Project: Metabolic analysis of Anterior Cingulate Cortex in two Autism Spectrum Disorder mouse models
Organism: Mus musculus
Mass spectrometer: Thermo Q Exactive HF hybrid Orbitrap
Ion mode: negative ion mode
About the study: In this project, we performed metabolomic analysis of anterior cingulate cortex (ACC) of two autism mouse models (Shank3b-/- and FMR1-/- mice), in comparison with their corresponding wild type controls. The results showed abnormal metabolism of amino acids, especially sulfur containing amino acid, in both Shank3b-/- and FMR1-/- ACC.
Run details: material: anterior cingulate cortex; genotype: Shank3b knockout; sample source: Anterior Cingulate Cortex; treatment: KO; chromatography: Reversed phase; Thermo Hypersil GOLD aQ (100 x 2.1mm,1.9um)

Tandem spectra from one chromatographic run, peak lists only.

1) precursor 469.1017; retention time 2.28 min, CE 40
strong (>30%): 111.0089 124.9423 169.1078 231.0315 251.0707 263.0587

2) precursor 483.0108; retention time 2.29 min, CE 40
strong (>30%): 59.0142 91.7329 151.2435 330.7838 397.7529

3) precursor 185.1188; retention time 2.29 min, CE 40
strong (>30%): 185.1186
medium (5-30%): 59.0144

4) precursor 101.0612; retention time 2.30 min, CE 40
strong (>30%): 99.9262 100.9261 101.0611
medium (5-30%): 100.9339
weak (<5%): 101.0393

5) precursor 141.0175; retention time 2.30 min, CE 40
strong (>30%): 59.0140
medium (5-30%): 57.2424 95.9567

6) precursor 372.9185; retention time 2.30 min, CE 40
strong (>30%): 59.0140
medium (5-30%): 51.9443 54.9024 80.9701 115.9212 174.9348 236.9733 248.8571 302.2757 302.3081

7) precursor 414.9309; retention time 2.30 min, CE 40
strong (>30%): 59.0141 73.2177 399.8926

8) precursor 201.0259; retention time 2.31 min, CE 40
strong (>30%): 59.0140
medium (5-30%): 99.9261 159.8947 201.0267
weak (<5%): 157.0366 158.8943 159.0159

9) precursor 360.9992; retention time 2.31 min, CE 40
strong (>30%): 101.4455 103.8122 129.0238 218.6262

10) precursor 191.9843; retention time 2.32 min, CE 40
strong (>30%): 59.0141
medium (5-30%): 107.9264

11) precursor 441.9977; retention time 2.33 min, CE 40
strong (>30%): 59.0139 78.9591 80.9763 198.1925 247.0266 423.4456 423.9836

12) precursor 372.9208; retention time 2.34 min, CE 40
strong (>30%): 59.0140
medium (5-30%): 74.0458 110.8909 149.1438 236.9712

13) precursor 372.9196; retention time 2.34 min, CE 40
strong (>30%): 59.0141
medium (5-30%): 91.0118 236.9720 326.1045

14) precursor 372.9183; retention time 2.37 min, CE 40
strong (>30%): 59.0141
medium (5-30%): 60.8920 133.1401 134.1361 193.9658 236.9737

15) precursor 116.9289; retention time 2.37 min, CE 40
strong (>30%): 99.9261 116.9288
weak (<5%): 100.9263

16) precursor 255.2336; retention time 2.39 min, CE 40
strong (>30%): 255.2337
weak (<5%): 255.1681 255.2969

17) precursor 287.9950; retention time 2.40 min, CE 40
strong (>30%): 59.0140
medium (5-30%): 57.9062 130.0881 149.0795

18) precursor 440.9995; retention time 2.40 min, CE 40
strong (>30%): 60.2667 76.9146 109.4738 237.1252

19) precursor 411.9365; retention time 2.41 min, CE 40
strong (>30%): 59.0141 235.9742
medium (5-30%): 229.1467 234.9762

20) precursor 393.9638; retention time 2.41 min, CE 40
strong (>30%): 55.8993 59.0140 84.9542 84.9608 108.1005 197.8290 217.0030

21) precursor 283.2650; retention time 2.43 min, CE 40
strong (>30%): 283.2650
weak (<5%): 70.8156

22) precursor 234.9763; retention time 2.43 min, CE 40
strong (>30%): 59.0140
weak (<5%): 148.9395 207.9531 234.9761

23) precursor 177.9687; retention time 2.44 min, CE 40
strong (>30%): 59.0140
weak (<5%): 90.9240 91.9319 151.9532

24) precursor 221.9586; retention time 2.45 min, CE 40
strong (>30%): 59.0140 177.9684
medium (5-30%): 56.2651 78.7971 104.0130 114.1770

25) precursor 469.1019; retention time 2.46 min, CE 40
strong (>30%): 52.6628 55.5292 185.0998 245.4094 302.2916 327.4926 393.1848

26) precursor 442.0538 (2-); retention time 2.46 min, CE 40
strong (>30%): 74.0071 78.9595 105.4484 150.9537 241.5496 578.3931 602.7015 696.0021

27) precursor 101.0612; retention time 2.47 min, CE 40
strong (>30%): 99.9262 100.9263 101.0611
medium (5-30%): 100.9339 101.0249

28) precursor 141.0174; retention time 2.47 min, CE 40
strong (>30%): 59.0140
medium (5-30%): 67.3902 76.8132 127.9654 132.1868

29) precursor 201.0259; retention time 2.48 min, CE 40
strong (>30%): 59.0141
medium (5-30%): 99.9262 158.8938 201.0263
weak (<5%): 157.0358 159.0161 159.8942

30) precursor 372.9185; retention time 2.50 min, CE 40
strong (>30%): 59.0141 236.9747
medium (5-30%): 55.9627 64.9640 80.9689 93.9690 98.9275 115.9216 133.8582 174.9343 302.1219 345.1271

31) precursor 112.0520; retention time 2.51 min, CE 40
strong (>30%): 112.0520
weak (<5%): 99.0623

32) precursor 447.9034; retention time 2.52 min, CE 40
strong (>30%): 55.9937 58.7391 68.1724 70.4748 211.9221 345.8725

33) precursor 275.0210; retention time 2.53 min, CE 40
strong (>30%): 273.0072 275.0240
medium (5-30%): 72.0866 90.9241 95.9413 202.0437

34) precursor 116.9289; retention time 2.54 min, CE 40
strong (>30%): 99.9262 116.9289
weak (<5%): 100.9263

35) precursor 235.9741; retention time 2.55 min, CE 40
strong (>30%): 59.0140
medium (5-30%): 191.9845
weak (<5%): 60.0174 208.9511 235.9743

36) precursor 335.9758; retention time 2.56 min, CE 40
strong (>30%): 59.0140 191.2029 201.0262 302.2971

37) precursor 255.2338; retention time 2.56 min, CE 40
strong (>30%): 255.2336
weak (<5%): 63.8078

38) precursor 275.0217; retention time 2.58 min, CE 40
strong (>30%): 96.5454 273.0066
medium (5-30%): 65.7348 80.9672 211.3179

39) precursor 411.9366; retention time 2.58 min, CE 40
strong (>30%): 59.0140 235.9742
medium (5-30%): 234.9753 246.8231 343.3998

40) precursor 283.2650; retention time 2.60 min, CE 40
strong (>30%): 283.2651
weak (<5%): 283.1789 283.1877 283.3384

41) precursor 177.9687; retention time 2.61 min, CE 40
strong (>30%): 59.0140
weak (<5%): 90.9238 91.9316 151.9528 177.9689

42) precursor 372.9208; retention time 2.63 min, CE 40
strong (>30%): 59.0141
medium (5-30%): 159.0020 179.9093 234.9760 237.9805

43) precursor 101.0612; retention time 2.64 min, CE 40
strong (>30%): 99.9261 100.9261 101.0612
medium (5-30%): 100.9339

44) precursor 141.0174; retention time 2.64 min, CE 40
strong (>30%): 59.0141
medium (5-30%): 65.9783 109.9242

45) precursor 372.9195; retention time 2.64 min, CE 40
strong (>30%): 59.0140
medium (5-30%): 80.9668 115.9212 131.8280 174.9349 236.9720

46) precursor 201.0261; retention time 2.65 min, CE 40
strong (>30%): 59.0140
medium (5-30%): 99.9262 201.0264
weak (<5%): 157.0362 158.8935 159.0152 159.8938

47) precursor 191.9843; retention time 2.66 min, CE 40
strong (>30%): 59.0140
medium (5-30%): 107.9267
weak (<5%): 149.9388

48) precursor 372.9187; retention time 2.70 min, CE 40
strong (>30%): 59.0140
medium (5-30%): 174.9347 182.1714 193.9623 350.9526

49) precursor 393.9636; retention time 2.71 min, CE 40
strong (>30%): 59.0140 217.0035 263.8395 335.2474 343.2818

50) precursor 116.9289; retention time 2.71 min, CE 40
strong (>30%): 99.9261 116.9288
weak (<5%): 100.9263

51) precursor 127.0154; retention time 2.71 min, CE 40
strong (>30%): 110.2443 127.0152
